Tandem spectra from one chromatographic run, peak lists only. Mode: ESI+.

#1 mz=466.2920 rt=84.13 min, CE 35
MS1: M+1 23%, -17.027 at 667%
strong (>30%): 448.3745 449.2365
medium (5-30%): 187.0766 280.2128 319.1735 337.3899 389.4077 405.8826 408.4718 417.0934 425.2614 428.9281 430.2669 438.3374 447.2614 456.9808 457.8544
weak (<5%): 392.3660

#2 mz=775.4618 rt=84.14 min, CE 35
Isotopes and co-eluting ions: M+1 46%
strong (>30%): 533.3825
medium (5-30%): 757.5727
weak (<5%): 336.2158 515.4653 516.3661

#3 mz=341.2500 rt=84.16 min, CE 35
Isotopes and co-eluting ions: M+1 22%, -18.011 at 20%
strong (>30%): 245.1900 324.3007 325.2697
medium (5-30%): 149.0689 177.0663 205.1538 227.1250 243.1956 259.1653 287.2906 307.1899 326.2788
weak (<5%): 163.0742 189.2266 191.1305 244.2268 261.2846 269.1620

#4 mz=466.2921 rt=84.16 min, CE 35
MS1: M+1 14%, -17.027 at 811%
strong (>30%): 448.8098
medium (5-30%): 392.1858 406.2977 407.3622 408.3838 416.9668 422.4257 430.3002 431.0620 433.0942 438.3814 450.1724
weak (<5%): 281.3138 372.3092 379.2459 420.3793 425.1212 442.4600

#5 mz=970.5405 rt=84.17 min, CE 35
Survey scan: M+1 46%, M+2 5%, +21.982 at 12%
strong (>30%): 434.1584 475.3868 503.7506 571.5952 640.5175 703.5237 713.4669 795.6420 872.8882 882.8347 895.4249 909.1290 911.4124 925.4997 936.1003 943.4850 952.5817 953.5254

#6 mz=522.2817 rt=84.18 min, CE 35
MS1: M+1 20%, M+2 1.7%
strong (>30%): 337.3237 338.3459 339.3259 506.4019
medium (5-30%): 505.4854
weak (<5%): 452.5350 493.2579 496.4854 507.4531

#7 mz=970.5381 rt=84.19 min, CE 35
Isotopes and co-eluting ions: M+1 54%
strong (>30%): 401.4069 529.3574 565.3118 619.4318 697.7928 758.4466 787.8148 791.7192 837.6835 878.2321 895.5823 926.8607 953.4527 954.4092
medium (5-30%): 559.1273 759.1288 885.3886 935.8051

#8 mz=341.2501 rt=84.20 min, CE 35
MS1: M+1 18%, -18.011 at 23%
strong (>30%): 245.1489 324.3062 325.2211
medium (5-30%): 149.1039 163.0732 177.1130 227.1860 243.1504 259.2360 284.3193 287.1049 307.3504 326.2552
weak (<5%): 191.1193 207.1465 261.2584 314.3539 323.6940

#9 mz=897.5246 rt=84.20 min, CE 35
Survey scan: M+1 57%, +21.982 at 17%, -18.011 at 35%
strong (>30%): 749.6992 878.4747 879.5133
medium (5-30%): 269.0385 513.6963 528.5831 590.5992 600.7437 645.3729 667.4306 707.2213 709.5251 812.5409 818.7891 842.4969 852.0383 863.7473 881.0261

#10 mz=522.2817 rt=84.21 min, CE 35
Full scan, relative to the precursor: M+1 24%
strong (>30%): 337.3519
medium (5-30%): 504.1282

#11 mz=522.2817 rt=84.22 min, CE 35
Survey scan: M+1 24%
strong (>30%): 337.3162 338.3524 339.3599
medium (5-30%): 505.1907 506.3452
weak (<5%): 463.7107

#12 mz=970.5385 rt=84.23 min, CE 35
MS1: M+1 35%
strong (>30%): 468.4094 486.1136 681.5325 769.7899 785.6622 812.2248 817.2568 823.4349 852.4331 862.7310 871.8275 899.6054 902.8333 926.5626 932.6758 935.7234 943.5234 952.3873

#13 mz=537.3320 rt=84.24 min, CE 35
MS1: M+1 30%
strong (>30%): 408.4658 493.4266 501.4311 519.4205
medium (5-30%): 185.1122 213.1143 257.1990 307.1873 325.2620 407.3410 475.5116 502.5159 518.6083 520.5507
weak (<5%): 279.2039 291.3259 390.3752 491.3356

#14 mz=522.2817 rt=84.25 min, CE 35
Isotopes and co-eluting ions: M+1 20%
strong (>30%): 337.3226
medium (5-30%): 504.3008
weak (<5%): 503.5499

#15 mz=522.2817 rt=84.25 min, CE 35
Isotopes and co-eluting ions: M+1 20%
strong (>30%): 337.3251 338.3231 339.3123
medium (5-30%): 505.3472 506.3094
weak (<5%): 465.4438

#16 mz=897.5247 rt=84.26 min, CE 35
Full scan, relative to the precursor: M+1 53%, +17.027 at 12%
strong (>30%): 768.6831 878.6056 879.3752
medium (5-30%): 455.4071 481.3599 551.6576 580.1747 607.5916 646.8177 665.2425 693.6016 726.9254 731.6992 745.1711 792.0406 861.9716 865.8943 880.0535

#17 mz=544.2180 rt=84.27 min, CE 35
strong (>30%): 208.0508 241.1072 301.1169 526.4411
medium (5-30%): 191.0428 202.9495 234.9630 245.0741 269.0688 274.8938 337.1582 434.9023 457.3378 477.2049 498.3392 508.9958 525.4438 534.5669

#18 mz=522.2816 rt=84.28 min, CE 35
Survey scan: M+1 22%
strong (>30%): 337.3159
medium (5-30%): 504.3665
weak (<5%): 503.5392

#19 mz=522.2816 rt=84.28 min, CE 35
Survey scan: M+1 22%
strong (>30%): 337.3511
medium (5-30%): 504.2658 505.2935

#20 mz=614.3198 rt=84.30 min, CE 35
strong (>30%): 595.4141 596.3602 597.3713
medium (5-30%): 267.0788 295.0322 425.2401 443.2026 467.3621 479.4500 512.3549 537.2696 539.2271 541.4752 553.4864 569.4808 578.2710 581.2509 586.4836

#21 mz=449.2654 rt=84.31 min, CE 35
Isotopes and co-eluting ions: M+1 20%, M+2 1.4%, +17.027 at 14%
strong (>30%): 337.3432 431.2197
medium (5-30%): 168.9914 187.1147 245.1777 263.1797 295.1493 296.2096 430.4865
weak (<5%): 294.1272 388.3824 389.4126

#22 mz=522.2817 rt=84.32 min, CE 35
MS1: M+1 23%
strong (>30%): 337.3158
medium (5-30%): 338.3962 504.2493 505.2318

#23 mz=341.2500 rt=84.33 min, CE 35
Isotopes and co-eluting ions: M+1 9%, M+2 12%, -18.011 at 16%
strong (>30%): 323.2607
weak (<5%): 121.1397 135.0485 149.1904 217.0277 231.1531 243.2723 245.2874 295.1822 305.3003

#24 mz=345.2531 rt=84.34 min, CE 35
strong (>30%): 162.0681 205.0503 206.0744 286.2350 327.2340 328.3143
medium (5-30%): 148.0219 160.0699 161.1175 174.1578 188.0910 189.1060 193.2292 207.1233 274.2272 300.3545 309.2462 326.2290

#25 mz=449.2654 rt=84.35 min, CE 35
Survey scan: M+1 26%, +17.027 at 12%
strong (>30%): 337.2845 431.2505
medium (5-30%): 169.0772 186.9742 263.3028 294.0965 295.1263 296.1577 430.4778
weak (<5%): 153.0320 195.0947 205.1416 297.2037 302.3315 325.0266 389.2169

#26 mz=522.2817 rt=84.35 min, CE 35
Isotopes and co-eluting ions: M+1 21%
strong (>30%): 337.3062 338.3099
medium (5-30%): 504.2426 505.3400

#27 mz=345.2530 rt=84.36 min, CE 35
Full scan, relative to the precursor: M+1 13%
strong (>30%): 162.0586 189.0945 205.0572 206.0606 286.2457 328.2506
medium (5-30%): 148.0722 160.0753 161.1409 174.0354 187.9928 193.1056 207.0983 232.2416 300.3278 309.2591 326.3988 327.2596

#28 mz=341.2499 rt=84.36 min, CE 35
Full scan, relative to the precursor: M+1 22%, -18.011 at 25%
strong (>30%): 323.2394
medium (5-30%): 121.0822 247.2125 305.2190
weak (<5%): 109.0880 135.0904 149.1143 203.2527 217.0771 231.1599 243.2346 245.1976 256.2101 299.1982

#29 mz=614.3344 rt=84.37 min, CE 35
strong (>30%): 412.8225 516.0435 595.1969 595.9689 596.6641
medium (5-30%): 254.0739 272.0508 425.3194 454.3423 466.7173 520.9367 525.1245 526.4772 553.3653 568.3720 570.3904 581.7134 587.1414

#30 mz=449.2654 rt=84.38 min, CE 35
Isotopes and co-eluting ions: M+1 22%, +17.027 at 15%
strong (>30%): 337.3141 431.3544
medium (5-30%): 169.0434 187.0379 263.2823 294.1523 295.1420 296.1710 430.5292
weak (<5%): 153.0740 195.0111 245.1945 278.2303 297.2219 325.1352 348.2518 420.2741

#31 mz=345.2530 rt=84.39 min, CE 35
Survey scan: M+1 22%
strong (>30%): 162.0548 189.0239 205.0734 206.0857 286.2229 328.2591
medium (5-30%): 148.1031 160.0051 161.0685 174.1348 176.0355 188.0514 193.0381 207.0834 244.2827 274.2378 300.3607 327.2313

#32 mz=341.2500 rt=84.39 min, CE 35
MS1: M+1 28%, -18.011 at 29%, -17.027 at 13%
strong (>30%): 323.2665
medium (5-30%): 135.0210 247.1732
weak (<5%): 121.0054 149.0907 217.1003 231.2065 245.2441 299.1780 305.3607

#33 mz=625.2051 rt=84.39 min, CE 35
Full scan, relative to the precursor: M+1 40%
strong (>30%): 487.1377 504.1693 606.6550 607.5197
medium (5-30%): 241.2397 349.2315 384.2658 389.3116 441.3326 486.5335 505.1713 561.5097 565.4636 567.5489 579.4150 589.4245 593.5065 608.5103

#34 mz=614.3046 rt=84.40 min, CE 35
strong (>30%): 539.6242 595.3690 596.3493
medium (5-30%): 293.1119 455.2498 516.3996 523.1497 525.5250 540.5978 546.3702 552.3558 558.5333 565.3684 572.5764 578.3510 582.0438 597.3129 604.5559

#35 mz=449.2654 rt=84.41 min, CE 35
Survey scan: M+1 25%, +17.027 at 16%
strong (>30%): 337.3264 338.3442 431.2848 432.2110
medium (5-30%): 169.0163 187.0728 300.2096 422.3840 441.2419
weak (<5%): 245.2726 246.2656 290.3110 296.1269 362.2951 391.2500 417.4388 421.2841 433.3903

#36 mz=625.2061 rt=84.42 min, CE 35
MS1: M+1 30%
strong (>30%): 487.1326 504.2082 589.4632 606.5825 607.3022
medium (5-30%): 241.1756 349.1061 351.2579 384.2172 469.4090 477.5309 486.5029 505.3698 509.5297 531.2813 561.3585 563.6117 565.5799

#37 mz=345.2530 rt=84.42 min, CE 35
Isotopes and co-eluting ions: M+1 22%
strong (>30%): 162.0925 189.0386 205.0809 206.0880 207.1236 286.2920 328.3038
medium (5-30%): 147.1406 148.0451 160.0517 161.1116 163.0966 174.0168 187.9648 193.0821 232.2495 300.2722 329.3028

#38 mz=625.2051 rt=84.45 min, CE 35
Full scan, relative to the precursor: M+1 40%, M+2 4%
strong (>30%): 349.1711 487.2193 504.1888 606.6155 607.4326
medium (5-30%): 241.2827 365.2940 367.0580 384.2346 385.3477 441.1292 443.4194 469.1063 486.3814 505.1832 565.5045 579.3195 589.0674

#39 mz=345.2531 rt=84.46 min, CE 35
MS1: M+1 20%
strong (>30%): 162.0719 189.0555 205.0446 206.0799 207.1044 286.2481 328.2990
medium (5-30%): 148.0251 160.0016 161.1372 163.0375 174.0087 175.9880 188.0717 193.1630 232.2650 287.3159 300.2527

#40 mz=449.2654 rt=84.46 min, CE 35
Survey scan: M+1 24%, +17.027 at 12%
strong (>30%): 337.3223 338.4126 431.2132
medium (5-30%): 169.0467 187.0711 245.2385 295.2372 296.2001 300.2400 432.2516
weak (<5%): 263.2932 264.2684 290.3444 297.1890 417.3479 422.5139 433.3905 440.8714

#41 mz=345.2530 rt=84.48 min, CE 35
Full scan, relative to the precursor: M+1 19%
strong (>30%): 147.9754 162.0246 189.0695 205.0343 206.1310 207.1077 286.2524 328.2122
medium (5-30%): 160.0570 161.0692 163.1654 174.0615 188.0857 193.1537 274.2144 287.2255 300.3132 329.2853

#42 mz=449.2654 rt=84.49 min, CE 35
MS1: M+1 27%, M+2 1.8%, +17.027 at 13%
strong (>30%): 337.3132 338.2713 431.2421 432.2823
medium (5-30%): 169.0496 187.0174 263.1847 295.2587 296.1515 297.2255 300.3123 384.9254 391.1216 405.4063
weak (<5%): 245.2266 246.2391 290.1554 294.0536

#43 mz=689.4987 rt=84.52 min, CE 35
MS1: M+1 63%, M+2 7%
strong (>30%): 503.3062 671.3719
medium (5-30%): 271.0611 327.2715 343.2260 387.3380 411.4849 426.9048 504.7823 575.7553 581.4413 606.6305 629.5533 630.5695 631.5402 639.4617 653.1412 673.3046

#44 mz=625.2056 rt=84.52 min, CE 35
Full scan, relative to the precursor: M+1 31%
strong (>30%): 487.0510 488.0228 607.1784 608.3453
medium (5-30%): 241.1586 345.2219 349.2170 350.3610 385.1276 441.2261 443.2455 469.2070 505.3653 551.4136 564.3785 565.4015 581.4692 616.6910

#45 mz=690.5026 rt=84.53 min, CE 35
strong (>30%): 448.3898
medium (5-30%): 320.2418 345.3041 410.0867 501.7315 560.4944 562.5532 606.6632 617.5928 626.8234 632.6216 636.7228 639.3666 642.7292 646.6176 658.1210 672.0068 672.7767

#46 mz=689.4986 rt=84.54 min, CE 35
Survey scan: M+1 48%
strong (>30%): 606.4246 671.2130
medium (5-30%): 248.1917 283.3491 344.2765 345.2958 361.3593 377.3325 391.3112 504.3621 507.1110 530.3852 559.5804 601.2734 629.6012 657.5616 659.6867 672.1931

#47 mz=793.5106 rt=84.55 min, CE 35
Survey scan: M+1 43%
strong (>30%): 409.2226 550.4312 681.7581 749.5215 755.3525 761.6386 775.5174
medium (5-30%): 419.4344 455.3181 458.9072 603.3724 626.5734 648.9197 691.7016 703.7707 747.3577 774.8676 776.2050

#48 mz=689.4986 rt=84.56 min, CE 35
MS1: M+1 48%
strong (>30%): 345.3836 448.3873 672.2771 672.9388
medium (5-30%): 268.0935 276.3131 302.0919 341.2950 387.3070 431.4431 470.5368 555.4286 607.6555 631.3903 658.5600 668.1400 671.3239 675.8289

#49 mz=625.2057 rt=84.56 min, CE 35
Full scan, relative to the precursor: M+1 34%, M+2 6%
strong (>30%): 487.1974 607.3480 608.3549
medium (5-30%): 241.0454 349.2091 350.1721 373.4493 443.2455 454.0128 483.2484 486.4841 488.3483 505.2718 564.3937 565.4469 581.6959 589.2610 606.7230

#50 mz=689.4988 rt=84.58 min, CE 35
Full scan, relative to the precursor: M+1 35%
strong (>30%): 671.3994
medium (5-30%): 449.2579 471.4802 487.2615 504.2562 507.4216 514.3992 522.2266 573.1743 574.4977 584.5214 593.4545 604.4313 629.5350 642.9460 645.4092 646.4296 660.0508

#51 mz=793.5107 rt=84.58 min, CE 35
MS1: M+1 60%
strong (>30%): 655.3640 774.5834 775.5732
medium (5-30%): 422.4606 425.4738 446.6829 447.5110 487.4648 515.4420 533.2999 550.2267 591.4306 612.2471 705.3690 719.5391 727.6792 749.8586 776.4259

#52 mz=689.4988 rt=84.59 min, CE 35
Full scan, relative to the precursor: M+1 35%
strong (>30%): 447.8619 606.4082 658.9810 672.2039 672.9600
medium (5-30%): 430.2955 439.3809 466.2493 506.7119 516.2216 537.3083 547.3896 589.6675 618.5018 646.7983 650.1491 654.7828 679.3047

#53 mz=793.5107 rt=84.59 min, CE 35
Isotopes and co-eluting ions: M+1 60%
strong (>30%): 263.2909 386.2787 409.4562 440.4023 474.2193 528.4716 575.5178 613.9528 629.0267 649.7795 652.4213 687.3369 731.8480 734.6821 750.0732 775.8492 776.7014 778.0728

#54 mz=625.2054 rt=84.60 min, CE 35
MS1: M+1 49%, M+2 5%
strong (>30%): 349.0693 487.0177 488.1757 607.2792 608.1950
medium (5-30%): 241.2769 297.1868 350.3083 368.1575 373.2456 470.5264 504.4001 505.3430 565.3228 579.5473 582.6599 593.5402 608.9713

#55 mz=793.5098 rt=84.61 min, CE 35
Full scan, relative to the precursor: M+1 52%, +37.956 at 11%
strong (>30%): 409.2758 487.3297 519.0127 549.5022 550.5286 659.2927 679.5862 681.5320 737.6659 747.6318 761.5362 774.5926 775.5136
medium (5-30%): 387.7561 411.2335 553.3629 755.1537 759.8260

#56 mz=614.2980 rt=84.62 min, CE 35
strong (>30%): 541.2293 595.4188 596.5450
medium (5-30%): 313.2928 350.8854 399.3901 425.4421 434.4753 481.5247 521.3917 551.6480 553.5025 554.6826 558.2748 578.2581 579.2977 585.4388 593.5295

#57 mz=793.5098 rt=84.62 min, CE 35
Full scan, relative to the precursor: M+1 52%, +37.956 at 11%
strong (>30%): 775.8241 776.5274
medium (5-30%): 339.0753 373.0721 471.0862 521.3068 531.9554 534.3864 551.3411 594.4571 665.6599 674.0255 712.5151 730.8285 732.1707 745.0981 748.6595 759.7029

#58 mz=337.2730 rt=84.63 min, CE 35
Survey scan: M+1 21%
strong (>30%): 106.9717 109.0167 118.9157 121.1147 123.0587 132.9676 135.0490 147.0508 149.0807 161.1298 163.1459 175.0630 189.1638 245.2347 263.2797 264.2517 319.3378 320.2817

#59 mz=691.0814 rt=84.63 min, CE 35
strong (>30%): 345.3021 346.4149 448.3891
medium (5-30%): 312.2803 323.2237 401.1837 413.1956 546.9244 561.3850 571.3625 645.4124 647.7117 658.4770 672.4831 673.3623 674.1142
weak (<5%): 506.5423 578.2012

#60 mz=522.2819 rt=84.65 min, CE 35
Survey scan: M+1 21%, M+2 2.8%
strong (>30%): 337.3198
medium (5-30%): 504.2782
weak (<5%): 503.4866

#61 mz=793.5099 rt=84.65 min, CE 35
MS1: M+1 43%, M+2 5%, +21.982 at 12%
strong (>30%): 618.6534 750.5113 776.0406 776.8101
medium (5-30%): 409.4791 469.6770 487.5861 488.8497 529.3569 560.3786 566.2255 569.6105 585.5906 645.8488 683.1674 718.9986 735.0164 778.4936

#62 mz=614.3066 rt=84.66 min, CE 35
strong (>30%): 595.3935 596.5306
medium (5-30%): 251.2925 295.1099 388.2354 419.3474 435.1776 454.1925 491.3288 515.3169 519.8634 539.3450 541.3118 553.5240 567.4093 577.5414 586.7267 597.5740

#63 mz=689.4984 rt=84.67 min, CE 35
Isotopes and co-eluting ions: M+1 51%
strong (>30%): 448.4601 449.4261 546.4182 647.5541 673.3590
medium (5-30%): 399.4067 409.1198 417.3796 431.3984 487.4205 529.5460 553.9376 561.1000 565.2637 603.4146 645.3508 655.7592 674.3539

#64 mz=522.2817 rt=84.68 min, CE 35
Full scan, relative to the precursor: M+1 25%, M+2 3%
strong (>30%): 337.3367
medium (5-30%): 503.4232 504.2849

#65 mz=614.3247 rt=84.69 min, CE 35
strong (>30%): 595.4663 596.3810
medium (5-30%): 253.2478 255.2377 373.2843 425.3130 435.3790 501.4419 523.4050 540.3762 541.3718 542.4045 553.7335 556.5513 567.4758 568.6572 581.4144 597.5185

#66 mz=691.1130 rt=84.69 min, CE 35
strong (>30%): 345.3253 346.3826 448.3898 672.8085 673.5706
medium (5-30%): 252.2368 399.4576 449.5222 509.4949 529.3326 556.6485 599.6358 608.9520 615.4941 631.2413 646.4726 647.6500 672.1285

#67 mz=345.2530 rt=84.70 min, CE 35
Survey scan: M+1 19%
strong (>30%): 162.0598 163.0471 206.1067 207.1055 287.3091 329.2196
medium (5-30%): 148.0725 160.0064 161.0469 175.0583 188.0930 189.0544 190.0788 205.0973 208.1115 288.3086 301.2919 330.3452

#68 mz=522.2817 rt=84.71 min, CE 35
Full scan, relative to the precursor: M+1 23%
strong (>30%): 337.3418
medium (5-30%): 503.5891 504.4284

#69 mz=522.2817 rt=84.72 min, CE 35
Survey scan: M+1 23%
strong (>30%): 337.3582 338.3844
medium (5-30%): 504.3724 505.2950
weak (<5%): 452.5192

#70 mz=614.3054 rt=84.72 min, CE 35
strong (>30%): 539.4277 548.9827 595.5549 596.4932
medium (5-30%): 221.1721 335.1984 383.2032 419.4691 434.0090 440.6973 471.2461 481.3355 493.3135 541.4310 551.3065 555.0591 578.9189 597.4605

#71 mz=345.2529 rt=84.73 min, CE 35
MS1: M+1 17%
strong (>30%): 162.0795 163.0716 206.0786 207.1025 287.2526 329.3062
medium (5-30%): 148.0733 160.0047 161.0556 175.0700 188.1213 189.0602 190.1048 205.1028 208.1099 286.2442 301.2494 330.2688

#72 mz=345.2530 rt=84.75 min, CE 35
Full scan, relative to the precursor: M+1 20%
strong (>30%): 162.0817 205.0851 206.0684 207.0826 286.2404 328.2927
medium (5-30%): 134.0418 147.0375 148.0401 160.0038 161.1860 174.1607 188.0301 189.0726 193.0171 232.1612 244.1130 274.1429

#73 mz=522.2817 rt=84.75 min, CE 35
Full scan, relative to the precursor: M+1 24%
strong (>30%): 337.3038 338.4057
medium (5-30%): 504.3487 505.3948
weak (<5%): 350.9391 463.2552

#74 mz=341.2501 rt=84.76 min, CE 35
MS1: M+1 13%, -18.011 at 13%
strong (>30%): 323.2532
medium (5-30%): 120.9591 135.0830 217.1092 231.1737 245.1322 247.2542
weak (<5%): 109.1125 149.0467 151.0426 189.1029 191.2139 203.2081 257.0787 259.2752 285.1699 299.3190 305.2435

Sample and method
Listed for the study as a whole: Petroselinum crispum, blank sample
Instrument: LTQ-FT (Thermo Fisher Scientific)
Sample: treatment: cultivation shelf grown; tissue: root; cultivar: Paramount; organism: Petroselinum crispum
Project: LC-MS analysis of parsley
